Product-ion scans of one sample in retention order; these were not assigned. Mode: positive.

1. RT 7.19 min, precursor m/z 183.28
strong (>30%): 123.20 151.23 95.18
medium (5-30%): 105.17 79.13 67.12 81.15
weak (<5%): 133.20

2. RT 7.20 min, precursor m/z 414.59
strong (>30%): 379.51 397.54 351.49 365.49 379.55 414.68 347.46 319.43 414.71 337.46 333.46 361.49 397.58 361.52 273.38 301.41 291.41 173.54

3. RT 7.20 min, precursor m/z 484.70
strong (>30%): 449.63 467.65 484.75 431.60 449.59 417.57 435.60 389.54 403.57 450.63 417.53 449.66 467.62 371.52 435.56
medium (5-30%): 403.54 389.51 484.70 399.54 407.54 468.66 484.66

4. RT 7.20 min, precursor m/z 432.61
strong (>30%): 397.54 383.51 337.46 365.49 432.70 379.51 319.43 432.67 351.49 305.40 355.49 369.52 415.57 347.46 432.60 291.41 432.63
medium (5-30%): 277.38 231.29

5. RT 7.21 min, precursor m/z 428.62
strong (>30%): 395.53 395.56 381.50 335.44 413.55 363.47 377.53 367.50 363.50 317.45 349.47 335.48 413.59 377.50 381.53 303.42

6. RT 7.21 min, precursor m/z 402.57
strong (>30%): 402.66 367.50 307.42 353.47 335.44
medium (5-30%): 339.48 289.39 367.54 385.53 325.45 321.45 247.34 261.37 349.47 293.39 275.36 279.40

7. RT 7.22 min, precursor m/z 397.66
strong (>30%): 397.66 279.52
medium (5-30%): 297.55 379.64 280.52 363.50 381.53 298.55
weak (<5%): 335.48 363.54 303.42 380.64 182.33 317.45 98.19 349.47 262.48

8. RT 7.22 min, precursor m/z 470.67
strong (>30%): 435.60 453.62 435.63 421.57 403.54 417.57 375.52 389.55 357.49 417.60 407.57
medium (5-30%): 393.54 470.67 361.49 436.60 329.46 343.46 453.66

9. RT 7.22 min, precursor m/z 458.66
strong (>30%): 423.58 391.53 409.55 441.61 363.50 405.56 345.48 377.53 423.62
medium (5-30%): 423.55 373.50 395.56 331.45 349.47 317.45 424.59 458.71 458.65 458.74

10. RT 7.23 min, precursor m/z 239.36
strong (>30%): 107.16 165.25 167.24 109.17
medium (5-30%): 179.28 239.32 239.37 193.31 221.34 207.31 161.26 179.25 133.23 123.20 119.20 173.55 85.11 81.11

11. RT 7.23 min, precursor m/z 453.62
strong (>30%): 419.59 437.61 437.58 419.55 401.56 436.60 453.62 391.56 359.51 373.53 391.53 405.56 405.52 341.48
medium (5-30%): 173.54 359.47 453.72

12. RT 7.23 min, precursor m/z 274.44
strong (>30%): 165.25 167.24 168.27 239.36 109.17 225.34 200.33
medium (5-30%): 107.16 274.49 207.31 179.28 274.45 140.25 153.21 274.42 161.26
weak (<5%): 146.85

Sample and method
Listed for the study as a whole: Synechococcus, environmental samples
Acquired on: Orbitrap ID-X
Study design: Interlaboratory comparison of LC-MS analysis of marine dissolved organic matter and algal extracts. Samples include algal extracts (A), a mixture (M), and dilutions/mixtures thereof, with blanks and QC mixes measured in triplicate in positive mode.
This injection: extract: PPL solid-phase extraction; method: Orbitrap ID-X, positive mode, MS2
Dataset: DOM Interlab-LCMS 2021 - lab13
MassIVE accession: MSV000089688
